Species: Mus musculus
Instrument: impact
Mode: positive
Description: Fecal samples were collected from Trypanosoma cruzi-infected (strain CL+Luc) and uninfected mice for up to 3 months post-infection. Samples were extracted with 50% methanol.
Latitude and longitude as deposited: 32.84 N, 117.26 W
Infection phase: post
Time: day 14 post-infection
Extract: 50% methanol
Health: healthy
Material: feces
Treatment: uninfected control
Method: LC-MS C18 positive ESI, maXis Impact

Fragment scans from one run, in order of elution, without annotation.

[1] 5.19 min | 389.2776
1) 107.0912=237
2) 109.1063=222
3) 121.1060=265
4) 131.0902=233
5) 133.1062=328
6) 135.1222=228
7) 143.0908=219
8) 145.1059=357
9) 147.1214=276
10) 157.1055=358
11) 159.1215=525
12) 161.1367=240
13) 171.1204=229
14) 175.1157=211
15) 183.1216=245
16) 185.1369=250
17) 197.1373=359
18) 199.1511=274
19) 209.1376=214
20) 211.1515=234
21) 213.1692=224
22) 225.1676=241
23) 245.1579=302
24) 317.2288=214
25) 335.2411=708
26) 353.2491=999
27) 355.2664=520
28) 371.2603=411

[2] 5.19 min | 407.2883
1) 105.0738=103
2) 107.0902=128
3) 119.0906=116
4) 121.1058=89
5) 145.1069=244
6) 147.1213=205
7) 157.1058=131
8) 159.1218=228
9) 161.1363=195
10) 183.1229=94
11) 185.1370=127
12) 197.1368=179
13) 199.1517=252
14) 211.1526=120
15) 213.1676=525
16) 225.1670=112
17) 227.1470=148
18) 231.1800=104
19) 243.1413=418
20) 245.1614=156
21) 307.2463=393
22) 308.2465=166
23) 325.2564=235
24) 335.2399=237
25) 353.2509=999
26) 354.2545=232
27) 371.2594=408
28) 372.2613=128

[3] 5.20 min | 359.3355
1) 72.0874=68
2) 81.0748=76
3) 93.0763=32
4) 95.0917=75
5) 105.0754=30
6) 109.1072=34
7) 123.1209=62
8) 135.0856=28
9) 147.0841=38
10) 151.0822=33
11) 157.1113=33
12) 159.1214=37
13) 161.1009=31
14) 161.1370=50
15) 163.0816=67
16) 171.1206=30
17) 175.1173=35
18) 175.1524=28
19) 203.1121=29
20) 245.1979=35
21) 306.2827=57
22) 307.2819=29
23) 324.2921=999
24) 325.2983=127
25) 339.3015=32
26) 341.2463=43
27) 341.3205=425
28) 342.3110=78

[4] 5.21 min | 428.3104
1) 81.0767=97
2) 85.0344=417
3) 93.0761=76
4) 107.0901=71
5) 109.1056=74
6) 119.0913=142
7) 121.1063=188
8) 131.0903=58
9) 133.1079=128
10) 135.1216=114
11) 137.1008=114
12) 144.1071=106
13) 145.1076=101
14) 147.1220=156
15) 149.1001=66
16) 151.1169=69
17) 159.1243=61
18) 161.1379=61
19) 171.1205=69
20) 203.1837=85
21) 213.1680=144
22) 231.1759=118
23) 249.1885=391
24) 250.1907=68
25) 351.2187=80
26) 354.2528=79
27) 355.2676=128
28) 428.3040=999

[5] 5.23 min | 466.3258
1) 85.0341=262
2) 121.1057=50
3) 123.0489=494
4) 133.1057=59
5) 144.1057=76
6) 147.1219=40
7) 159.1203=126
8) 161.1381=64
9) 173.1370=50
10) 195.1413=45
11) 277.2200=137
12) 305.2148=577
13) 306.2184=132
14) 337.2529=46
15) 355.2667=238
16) 356.2693=44
17) 407.2447=114
18) 410.2618=52
19) 411.2210=46
20) 419.2625=45
21) 429.2342=309
22) 430.2350=65
23) 437.2791=70
24) 437.7781=49
25) 446.2815=226
26) 446.7831=68
27) 447.2444=999
28) 448.2491=195

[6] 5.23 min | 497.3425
1) 103.0807=274
2) 117.0954=69
3) 121.1057=72
4) 126.0256=105
5) 131.0749=999
6) 132.0771=104
7) 133.1049=60
8) 147.1217=56
9) 149.1005=491
10) 150.1024=55
11) 159.1229=67
12) 161.1364=58
13) 175.1172=69
14) 189.1299=164
15) 201.1672=67
16) 203.1498=57
17) 208.0672=84
18) 215.1831=86
19) 321.2615=69
20) 339.2717=120
21) 355.2651=57
22) 379.1831=63
23) 435.2529=62
24) 447.2447=126
25) 464.2822=343
26) 465.2548=72
27) 465.2836=64
28) 466.3190=102

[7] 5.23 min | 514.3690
1) 103.0811=139
2) 112.1171=155
3) 116.0759=56
4) 117.0960=38
5) 131.0753=698
6) 132.0776=44
7) 146.1011=98
8) 149.1013=24
9) 175.1368=21
10) 189.1172=48
11) 229.1573=51
12) 259.1846=560
13) 260.1873=89
14) 287.1784=203
15) 288.1819=42
16) 447.2950=999
17) 448.3012=20
18) 512.2795=38

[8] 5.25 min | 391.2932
1) 95.0909=107
2) 105.0751=196
3) 107.0902=142
4) 109.1066=106
5) 119.0909=128
6) 121.1063=143
7) 131.0904=155
8) 133.1062=337
9) 135.1220=218
10) 145.1058=230
11) 147.1215=282
12) 149.1367=117
13) 157.1055=91
14) 159.1215=736
15) 160.1253=99
16) 161.1371=270
17) 173.1366=175
18) 177.1308=97
19) 185.1369=110
20) 187.1526=108
21) 195.1417=134
22) 199.1517=199
23) 213.1675=195
24) 319.2458=99
25) 337.2557=290
26) 355.2656=999
27) 356.2702=241
28) 373.2771=154

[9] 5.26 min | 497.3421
1) 103.0805=192
2) 109.1065=40
3) 117.0973=73
4) 119.0918=32
5) 121.1073=59
6) 126.0263=130
7) 131.0745=999
8) 132.0778=51
9) 135.1216=66
10) 145.1078=43
11) 147.1207=64
12) 149.1008=198
13) 159.1200=68
14) 161.1361=46
15) 189.1307=121
16) 199.1516=53
17) 201.1687=56
18) 203.1487=45
19) 208.0683=67
20) 215.1839=69
21) 321.2608=58
22) 339.2708=116
23) 340.2722=33
24) 447.2425=44
25) 464.2849=343
26) 465.2609=42
27) 465.2943=67
28) 495.3044=46

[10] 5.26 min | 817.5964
1) 159.1211=54
2) 161.1374=23
3) 173.1368=22
4) 319.2464=25
5) 337.2554=130
6) 338.2587=32
7) 343.2668=27
8) 353.2504=21
9) 355.2657=999
10) 356.2694=265
11) 357.2728=40
12) 373.2767=759
13) 374.2802=217
14) 375.2837=35
15) 391.2868=280
16) 392.2903=78

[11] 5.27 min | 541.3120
1) 116.0760=179
2) 120.0854=152
3) 122.0651=71
4) 138.0964=587
5) 139.0996=62
6) 140.1117=104
7) 207.1536=157
8) 208.1548=26
9) 227.1055=30
10) 233.1690=26
11) 235.1484=111
12) 251.1792=999
13) 252.1819=171
14) 263.1425=231
15) 264.1439=34
16) 279.1738=506
17) 280.1768=90
18) 382.2146=39
19) 398.2464=51
20) 426.2408=225
21) 427.2444=53
22) 541.3051=149

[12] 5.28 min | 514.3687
1) 103.0805=95
2) 112.1174=91
3) 116.0751=28
4) 117.0954=21
5) 131.0750=525
6) 132.0787=43
7) 146.1005=81
8) 149.0999=22
9) 175.1368=34
10) 188.0750=25
11) 189.1170=48
12) 217.0679=24
13) 229.1588=21
14) 259.1841=356
15) 260.1860=47
16) 287.1783=130
17) 370.2457=37
18) 447.2950=999

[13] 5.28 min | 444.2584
1) 84.0490=38
2) 85.0351=35
3) 94.0719=62
4) 95.0915=38
5) 109.1063=31
6) 120.0849=44
7) 122.0653=228
8) 122.1015=37
9) 124.0821=55
10) 130.0540=64
11) 137.0636=32
12) 138.0966=999
13) 139.0993=114
14) 140.1125=151
15) 143.0889=35
16) 148.0647=80
17) 149.1027=43
18) 159.1238=38
19) 166.0896=36
20) 175.1176=42
21) 207.1520=180
22) 235.1476=74
23) 251.1791=491
24) 252.1831=96
25) 253.1985=53
26) 279.1784=96
27) 317.1874=39
28) 444.2521=230

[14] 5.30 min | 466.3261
1) 85.0340=607
2) 86.0372=41
3) 95.0903=48
4) 119.0894=40
5) 121.1060=45
6) 123.0490=999
7) 124.0524=91
8) 144.1071=152
9) 145.1069=61
10) 149.0647=64
11) 149.1029=41
12) 159.1215=54
13) 163.0803=59
14) 199.1525=45
15) 277.2199=226
16) 278.2200=60
17) 305.2146=978
18) 306.2184=300
19) 307.2215=45
20) 319.2161=41
21) 323.2203=47
22) 337.2271=51
23) 343.2266=46
24) 355.2632=48
25) 389.2443=45
26) 407.2454=236
27) 408.2479=133
28) 446.2869=41

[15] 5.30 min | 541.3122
1) 94.0714=31
2) 116.0758=213
3) 120.0853=132
4) 122.0653=50
5) 131.0762=63
6) 138.0964=655
7) 139.1001=61
8) 140.1124=85
9) 142.0314=26
10) 147.1197=27
11) 207.1531=153
12) 223.1833=33
13) 227.1064=53
14) 233.1675=30
15) 235.1469=94
16) 251.1791=999
17) 252.1816=165
18) 255.2120=40
19) 263.1417=239
20) 264.1450=48
21) 279.1735=477
22) 280.1736=79
23) 331.0875=32
24) 382.2122=53
25) 398.2441=73
26) 426.2419=240
27) 427.2404=69
28) 538.2523=25

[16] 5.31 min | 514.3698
1) 95.0923=42
2) 103.0786=110
3) 104.0844=43
4) 112.1162=66
5) 117.0968=83
6) 119.0897=50
7) 131.0750=606
8) 132.0774=71
9) 137.0655=45
10) 146.1011=61
11) 147.1234=44
12) 149.1377=43
13) 159.1283=40
14) 165.0979=41
15) 177.0580=74
16) 180.1088=48
17) 189.1171=66
18) 217.0673=71
19) 259.1844=288
20) 279.2307=44
21) 287.1802=67
22) 288.0162=42
23) 293.2166=40
24) 370.2518=48
25) 445.2813=127
26) 447.2960=999
27) 511.2999=58
28) 512.3376=54

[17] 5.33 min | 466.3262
1) 85.0339=563
2) 111.0498=32
3) 119.0918=41
4) 121.1059=30
5) 123.0493=994
6) 124.0526=56
7) 131.0903=34
8) 133.1066=45
9) 137.0658=55
10) 144.1066=117
11) 145.1078=54
12) 149.0641=50
13) 159.1231=36
14) 161.1382=37
15) 163.0795=95
16) 165.0967=29
17) 177.0971=49
18) 201.1683=39
19) 277.2191=247
20) 278.2244=60
21) 305.2150=999
22) 306.2173=175
23) 307.2169=38
24) 319.2118=44
25) 323.2259=32
26) 337.2232=94
27) 339.2242=30
28) 407.2451=202

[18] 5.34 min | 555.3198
1) 81.0764=20
2) 85.0347=79
3) 91.0610=19
4) 105.0746=43
5) 119.0908=66
6) 122.0316=49
7) 130.0547=175
8) 130.0916=49
9) 131.0757=17
10) 133.1058=70
11) 144.1065=101
12) 147.1221=34
13) 160.0473=31
14) 162.0260=19
15) 164.0420=52
16) 183.0707=25
17) 187.1512=22
18) 189.1677=157
19) 190.1711=27
20) 203.1856=19
21) 243.1489=37
22) 333.2087=113
23) 334.2122=36
24) 392.2810=24
25) 394.3032=26
26) 426.2711=33
27) 553.2972=26
28) 555.3116=999

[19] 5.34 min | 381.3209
1) 72.0869=132
2) 123.0850=78
3) 131.0902=78
4) 133.1057=69
5) 135.0857=175
6) 145.1063=82
7) 147.0851=87
8) 149.1002=104
9) 151.0800=498
10) 161.1007=76
11) 163.0801=506
12) 163.1180=82
13) 164.0807=96
14) 165.0949=124
15) 175.1158=146
16) 177.0948=72
17) 229.2003=90
18) 247.2100=174
19) 257.1946=110
20) 275.2042=491
21) 276.2089=89
22) 292.2309=334
23) 346.2773=993
24) 347.2818=206
25) 348.2938=73
26) 363.3034=999
27) 364.3075=194
28) 381.3172=86

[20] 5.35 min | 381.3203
1) 72.0873=135
2) 123.0852=94
3) 135.0854=209
4) 145.1069=66
5) 147.0853=80
6) 149.1008=131
7) 151.0801=647
8) 152.0836=73
9) 159.1216=64
10) 163.0796=552
11) 163.1164=66
12) 164.0819=91
13) 165.0959=105
14) 175.1160=135
15) 177.0959=65
16) 187.1173=77
17) 191.1119=67
18) 229.2001=76
19) 247.2097=178
20) 257.1942=188
21) 275.2041=392
22) 276.2075=119
23) 292.2311=297
24) 346.2778=999
25) 347.2800=200
26) 348.2916=64
27) 363.3045=901
28) 364.3063=194

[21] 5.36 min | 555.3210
1) 85.0359=502
2) 88.0464=142
3) 105.0754=327
4) 119.0904=706
5) 122.0309=494
6) 123.1234=182
7) 130.0550=964
8) 130.0916=387
9) 133.1062=486
10) 135.1211=189
11) 144.1057=899
12) 147.1211=280
13) 160.0468=229
14) 162.0264=229
15) 164.0426=373
16) 189.1686=999
17) 190.1711=151
18) 203.1842=170
19) 243.1497=295
20) 267.1649=141
21) 333.2108=682
22) 334.2110=238
23) 392.2873=182
24) 394.2992=206
25) 426.2672=232
26) 430.2286=189
27) 502.3015=181
28) 553.2813=207

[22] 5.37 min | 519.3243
1) 109.1062=24
2) 120.0847=22
3) 125.0997=29
4) 126.0291=25
5) 147.0492=25
6) 188.0743=32
7) 335.1916=27
8) 353.2012=28
9) 445.2789=385
10) 446.2849=87
11) 447.2963=999
12) 448.3007=280
13) 449.3137=24
14) 500.3336=24
15) 516.3340=36
16) 517.3022=652

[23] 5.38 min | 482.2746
1) 86.1021=141
2) 120.0858=48
3) 126.1328=41
4) 130.0698=32
5) 132.0862=54
6) 158.1010=253
7) 159.1040=34
8) 160.0808=100
9) 166.0935=34
10) 169.1376=120
11) 176.1118=636
12) 177.1156=100
13) 188.1474=260
14) 189.1503=46
15) 203.1216=66
16) 241.1593=54
17) 245.1682=98
18) 269.1886=33
19) 279.1737=61
20) 289.1947=511
21) 290.1973=117
22) 317.1836=315
23) 318.1843=57
24) 331.0856=35
25) 335.1917=999
26) 336.1960=151
27) 353.2017=582
28) 354.2064=146

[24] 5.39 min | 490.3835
1) 85.0344=999
2) 95.0905=127
3) 105.0741=68
4) 107.0897=75
5) 109.1065=75
6) 121.1055=67
7) 128.0739=72
8) 130.0916=112
9) 135.1216=110
10) 144.1069=205
11) 145.1058=122
12) 147.1221=120
13) 149.1004=145
14) 159.1219=67
15) 161.1372=68
16) 183.1892=79
17) 184.0814=99
18) 237.2233=196
19) 255.1720=237
20) 271.1861=179
21) 311.2581=84
22) 335.1944=172
23) 339.2542=474
24) 340.2589=130
25) 353.2020=109
26) 383.2108=75
27) 488.3039=80
28) 488.3403=150

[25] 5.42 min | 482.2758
1) 84.0868=22
2) 86.1019=40
3) 114.0970=31
4) 126.0244=27
5) 128.0761=34
6) 132.0842=23
7) 147.1221=24
8) 151.0806=31
9) 158.1006=72
10) 162.1174=27
11) 169.1384=46
12) 176.1115=187
13) 177.1141=34
14) 188.1481=81
15) 197.1340=22
16) 201.1701=26
17) 241.1587=125
18) 245.1677=41
19) 279.1630=24
20) 289.1945=187
21) 290.1977=25
22) 317.1823=270
23) 318.1867=41
24) 335.1923=999
25) 336.1942=145
26) 353.2018=652
27) 354.2057=99
28) 463.3163=21

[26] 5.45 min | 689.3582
1) 126.0274=61
2) 146.0652=81
3) 174.0596=70
4) 192.0699=138
5) 199.1530=30
6) 208.0675=75
7) 209.1371=28
8) 213.1680=28
9) 227.1467=81
10) 227.1841=27
11) 319.2458=101
12) 320.2504=29
13) 337.2557=380
14) 338.2594=86
15) 352.1604=26
16) 355.2659=66
17) 356.2691=22
18) 373.2750=30
19) 462.2693=999
20) 463.2729=335
21) 464.2725=65
22) 465.2733=21
23) 480.2852=26
24) 653.3296=44
25) 654.3301=21

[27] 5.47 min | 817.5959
1) 245.1573=23
2) 337.2559=38
3) 355.2662=999
4) 356.2694=270
5) 357.2729=33
6) 373.2766=728
7) 374.2803=210
8) 375.2822=28
9) 391.2867=22

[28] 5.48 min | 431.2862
1) 85.0341=245
2) 95.0909=62
3) 119.0913=62
4) 121.1070=60
5) 133.1060=84
6) 144.1059=62
7) 145.1061=98
8) 147.1209=98
9) 159.1214=105
10) 161.1354=71
11) 199.1518=68
12) 205.1977=64
13) 213.1669=113
14) 215.1851=65
15) 227.1812=65
16) 245.1588=61
17) 247.1745=63
18) 254.2069=67
19) 287.2249=134
20) 325.2423=94
21) 355.2661=999
22) 356.2690=377
23) 357.2735=114
24) 373.2783=77
25) 393.2145=83
26) 411.2220=355
27) 412.2248=118
28) 429.2326=404

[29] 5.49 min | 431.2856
1) 85.0344=87
2) 107.0904=33
3) 109.1051=28
4) 121.1064=28
5) 131.0907=24
6) 133.1066=43
7) 135.1212=31
8) 144.1066=37
9) 145.1058=38
10) 147.1205=43
11) 149.1385=26
12) 159.1214=44
13) 161.1367=26
14) 213.1668=39
15) 223.2094=31
16) 227.1806=25
17) 245.1564=25
18) 287.2253=57
19) 325.2414=43
20) 355.2670=255
21) 356.2707=119
22) 357.2712=31
23) 373.2776=27
24) 393.2104=45
25) 411.2225=88
26) 413.3104=31
27) 429.2330=125
28) 431.2804=999

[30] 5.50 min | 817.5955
1) 245.1578=27
2) 337.2552=38
3) 355.2666=999
4) 356.2701=264
5) 357.2720=37
6) 373.2769=716
7) 374.2806=201
8) 375.2846=28
9) 391.2868=20

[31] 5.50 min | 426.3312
1) 95.0927=29
2) 105.0757=41
3) 107.0901=25
4) 121.1059=27
5) 133.1056=29
6) 145.1053=50
7) 147.1208=71
8) 149.1375=28
9) 159.1230=69
10) 161.1365=85
11) 173.1364=42
12) 199.1510=51
13) 213.1680=78
14) 227.1860=58
15) 241.2000=28
16) 245.1565=73
17) 247.1732=54
18) 254.2066=40
19) 259.1747=41
20) 261.1896=29
21) 313.2205=26
22) 319.2466=31
23) 337.2524=45
24) 355.2666=999
25) 356.2694=271
26) 357.2734=29
27) 373.2771=102
28) 411.2235=59

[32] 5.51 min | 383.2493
1) 72.0888=174
2) 81.0757=205
3) 95.0903=226
4) 105.0752=159
5) 109.1052=122
6) 110.1046=104
7) 119.0906=166
8) 121.1051=199
9) 126.0965=420
10) 133.1053=134
11) 135.1230=135
12) 137.1382=111
13) 145.1060=117
14) 151.0813=151
15) 173.1383=130
16) 247.2106=165
17) 257.1929=123
18) 318.2824=273
19) 328.2654=144
20) 346.2784=802
21) 347.2774=157
22) 350.3108=368
23) 363.3053=507
24) 364.3077=167
25) 365.3134=105
26) 366.3051=238
27) 367.3307=175
28) 383.2440=999

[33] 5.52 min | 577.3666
1) 116.0754=90
2) 120.0863=78
3) 169.1382=49
4) 176.1111=143
5) 188.1482=43
6) 203.1209=22
7) 245.1677=59
8) 263.1424=106
9) 273.1633=44
10) 289.1936=411
11) 290.1992=61
12) 317.1892=197
13) 318.1942=33
14) 447.2930=25
15) 464.2566=30
16) 465.2609=23
17) 505.3356=999
18) 506.3406=259
19) 507.3422=43

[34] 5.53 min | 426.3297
1) 95.0925=34
2) 105.0741=63
3) 107.0886=35
4) 109.1066=62
5) 119.0906=40
6) 121.1080=51
7) 131.0907=51
8) 133.1046=73
9) 145.1054=75
10) 147.1214=59
11) 149.1380=37
12) 157.1056=42
13) 159.1232=85
14) 161.1363=65
15) 173.1382=40
16) 199.1521=87
17) 201.1695=38
18) 213.1639=59
19) 225.1640=32
20) 227.1460=44
21) 227.1834=64
22) 245.1581=103
23) 247.1738=53
24) 255.2143=35
25) 337.2540=68
26) 355.2660=999
27) 356.2708=282
28) 373.2756=132

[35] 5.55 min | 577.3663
1) 245.1663=21
2) 263.1430=30
3) 289.1945=80
4) 317.1903=36
5) 505.3365=999
6) 506.3401=290
7) 507.3417=45

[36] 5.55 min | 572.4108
1) 103.0802=148
2) 117.0958=60
3) 131.0751=999
4) 132.0790=74
5) 142.9439=21
6) 171.1076=22
7) 175.1394=43
8) 189.1175=61
9) 233.1782=20
10) 247.1576=22
11) 471.2811=43
12) 472.2866=25
13) 489.2903=31
14) 492.3300=22
15) 505.2436=22
16) 505.3364=761

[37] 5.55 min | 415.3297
1) 85.0341=786
2) 107.0909=266
3) 119.0901=207
4) 121.1058=140
5) 131.0891=127
6) 133.1055=219
7) 145.1060=307
8) 147.1209=256
9) 157.1063=133
10) 159.1219=287
11) 161.1365=231
12) 171.1218=207
13) 173.1365=236
14) 187.1531=189
15) 199.1521=266
16) 211.1517=142
17) 213.1663=313
18) 215.1867=156
19) 227.1835=175
20) 241.1955=122
21) 253.1970=125
22) 255.2161=168
23) 271.2080=129
24) 339.2494=144
25) 395.2935=254
26) 397.3136=999
27) 398.3150=199
28) 413.3082=401

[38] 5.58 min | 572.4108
1) 103.0806=212
2) 117.0964=61
3) 131.0754=999
4) 132.0787=81
5) 171.1068=27
6) 175.1379=48
7) 189.1175=99
8) 247.1609=33
9) 447.2945=20
10) 471.2771=33
11) 489.2885=26
12) 505.3362=805

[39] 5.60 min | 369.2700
1) 93.0741=353
2) 95.0905=250
3) 105.0757=494
4) 107.0914=505
5) 109.1048=304
6) 110.0740=256
7) 119.0896=735
8) 121.1058=385
9) 123.0885=258
10) 133.1066=471
11) 135.1220=347
12) 145.1066=477
13) 147.1235=560
14) 149.1022=281
15) 157.1062=287
16) 159.1201=798
17) 161.1024=276
18) 161.1371=267
19) 183.1219=273
20) 185.1366=330
21) 187.1542=256
22) 199.1542=411
23) 332.2930=273
24) 334.3162=726
25) 335.3167=250
26) 351.3397=322
27) 355.2662=999
28) 367.2485=646

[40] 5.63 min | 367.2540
1) 107.0915=47
2) 109.1070=98
3) 133.1072=50
4) 135.1228=69
5) 145.1066=66
6) 149.1357=48
7) 157.1059=53
8) 159.1205=46
9) 334.3104=107
10) 351.3359=61
11) 365.2336=76
12) 367.2491=999

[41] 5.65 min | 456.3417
1) 81.0753=73
2) 85.0342=999
3) 93.0756=108
4) 95.0906=138
5) 107.0906=118
6) 109.1067=103
7) 119.0905=69
8) 121.1057=301
9) 133.1057=119
10) 135.1216=326
11) 144.1067=313
12) 145.1073=88
13) 147.1210=155
14) 149.1006=256
15) 149.1375=134
16) 151.1168=75
17) 159.1207=77
18) 161.1369=127
19) 165.1323=91
20) 189.1310=76
21) 241.1992=70
22) 259.2078=134
23) 277.2195=764
24) 278.2230=150
25) 351.2550=107
26) 361.2401=190
27) 379.2503=250
28) 380.2535=67

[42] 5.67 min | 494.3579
1) 85.0339=463
2) 107.0923=77
3) 119.0906=88
4) 123.0489=827
5) 124.0550=68
6) 144.1069=204
7) 145.1062=69
8) 147.1208=108
9) 149.0639=63
10) 149.1012=530
11) 150.1042=91
12) 151.1145=68
13) 159.1165=55
14) 163.0791=99
15) 189.1324=377
16) 190.1349=85
17) 201.1272=65
18) 203.1456=102
19) 255.1774=56
20) 305.2489=237
21) 306.2509=93
22) 331.2276=66
23) 333.2438=999
24) 334.2473=238
25) 435.2796=231
26) 436.2813=75
27) 491.3346=58
28) 492.3347=122

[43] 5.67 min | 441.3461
1) 85.0335=192
2) 105.0741=107
3) 107.0911=103
4) 121.1061=81
5) 125.1011=60
6) 131.0897=62
7) 133.1063=121
8) 135.1225=95
9) 137.1377=64
10) 145.1047=72
11) 147.1215=100
12) 149.1014=999
13) 150.1041=189
14) 151.1145=64
15) 159.1205=107
16) 161.1018=71
17) 163.1509=75
18) 173.1370=65
19) 175.1167=138
20) 189.1308=599
21) 189.1676=95
22) 201.1287=73
23) 201.1684=57
24) 203.1477=110
25) 219.2141=60
26) 237.2230=72
27) 301.2413=156
28) 335.1956=174

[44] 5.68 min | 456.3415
1) 85.0341=999
2) 86.0374=59
3) 93.0752=94
4) 95.0910=105
5) 107.0904=113
6) 109.1059=89
7) 119.0901=72
8) 121.1059=346
9) 133.1056=106
10) 135.1217=291
11) 144.1066=291
12) 145.1065=82
13) 147.1211=136
14) 149.1011=243
15) 149.1374=138
16) 161.1373=111
17) 165.1316=90
18) 175.1539=69
19) 189.1317=65
20) 241.1973=79
21) 249.2240=71
22) 259.2088=108
23) 277.2191=704
24) 278.2238=131
25) 351.2549=84
26) 361.2400=180
27) 379.2507=236
28) 380.2546=54

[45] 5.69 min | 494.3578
1) 81.0759=159
2) 85.0345=390
3) 107.0908=108
4) 123.0482=843
5) 124.0526=116
6) 133.1060=130
7) 135.1200=86
8) 144.1075=80
9) 145.1065=112
10) 149.0997=692
11) 150.1045=127
12) 151.0788=105
13) 159.1202=116
14) 163.0813=105
15) 165.0943=100
16) 175.1154=166
17) 189.1297=383
18) 191.1074=84
19) 213.1659=92
20) 229.1669=97
21) 253.1998=95
22) 305.2494=266
23) 333.2461=999
24) 334.2510=208
25) 435.2747=347
26) 436.2760=117
27) 491.3017=94
28) 492.3388=80

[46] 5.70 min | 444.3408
1) 81.0754=225
2) 85.0335=946
3) 105.0765=176
4) 107.0897=278
5) 121.1068=310
6) 133.1081=242
7) 137.1387=219
8) 144.1054=226
9) 147.1222=277
10) 149.1012=999
11) 151.0806=294
12) 157.1071=247
13) 158.1128=173
14) 159.1197=434
15) 163.1518=164
16) 173.1377=258
17) 189.1300=560
18) 219.2136=215
19) 237.2256=180
20) 253.1992=235
21) 265.2181=241
22) 283.2281=168
23) 301.2402=499
24) 339.2570=428
25) 409.3116=510
26) 427.2876=420
27) 427.3250=746
28) 442.3470=214

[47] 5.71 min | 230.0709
1) 115.0584=52
2) 130.0328=109
3) 140.0536=67
4) 141.0729=45
5) 156.0842=58
6) 158.0668=326
7) 159.0290=42
8) 159.0672=89
9) 168.0866=42
10) 169.0562=470
11) 169.0935=50
12) 170.0617=142
13) 174.0412=93
14) 184.0251=44
15) 184.0822=78
16) 196.0804=66
17) 197.0897=93
18) 202.0363=961
19) 202.0725=61
20) 203.0426=87
21) 215.0440=130
22) 230.0675=999

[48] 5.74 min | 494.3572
1) 85.0344=516
2) 86.0372=33
3) 95.0917=25
4) 119.0903=20
5) 121.1076=21
6) 123.0492=936
7) 124.0523=69
8) 137.0650=61
9) 144.1058=138
10) 149.0647=48
11) 149.1012=77
12) 151.0807=24
13) 163.0795=34
14) 165.0957=24
15) 189.1338=30
16) 305.2502=252
17) 306.2549=47
18) 315.2316=26
19) 333.2453=999
20) 334.2487=301
21) 335.2505=22
22) 351.2553=29
23) 357.2476=21
24) 371.2607=22
25) 399.2539=25
26) 435.2754=223
27) 436.2805=63

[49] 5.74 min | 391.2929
1) 95.0912=158
2) 105.0747=223
3) 119.0904=170
4) 121.1069=289
5) 133.1053=402
6) 135.1232=265
7) 145.1059=325
8) 147.1211=556
9) 149.1372=165
10) 157.1063=135
11) 159.1213=568
12) 161.1368=457
13) 173.1380=156
14) 187.1521=150
15) 199.1503=264
16) 201.1695=276
17) 213.1671=339
18) 215.1832=302
19) 245.1559=133
20) 247.1703=139
21) 309.2620=345
22) 327.2701=257
23) 335.2416=150
24) 337.2569=350
25) 353.2494=164
26) 355.2653=999
27) 356.2691=248
28) 373.2744=245

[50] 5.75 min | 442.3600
1) 81.0754=17
2) 83.0919=22
3) 85.0344=357
4) 86.0378=25
5) 95.0909=27
6) 97.1068=12
7) 107.0896=11
8) 109.1051=22
9) 111.1210=13
10) 121.1057=19
11) 123.1216=16
12) 133.1060=17
13) 135.1207=20
14) 144.1065=86
15) 145.1075=14
16) 147.1227=19
17) 149.1005=30
18) 149.1377=16
19) 157.0534=12
20) 161.1380=18
21) 163.1532=15
22) 175.1532=18
23) 189.1668=13
24) 245.2288=15
25) 249.1882=12
26) 263.2389=26
27) 365.2718=16
28) 442.3550=999

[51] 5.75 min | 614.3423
1) 131.0751=23
2) 162.0596=999
3) 163.0637=81
4) 164.0402=24
5) 206.0482=295
6) 207.0542=34
7) 224.0572=116
8) 337.2546=26
9) 355.2661=318
10) 356.2699=96
11) 373.2787=24
12) 383.3337=26
13) 476.1777=24
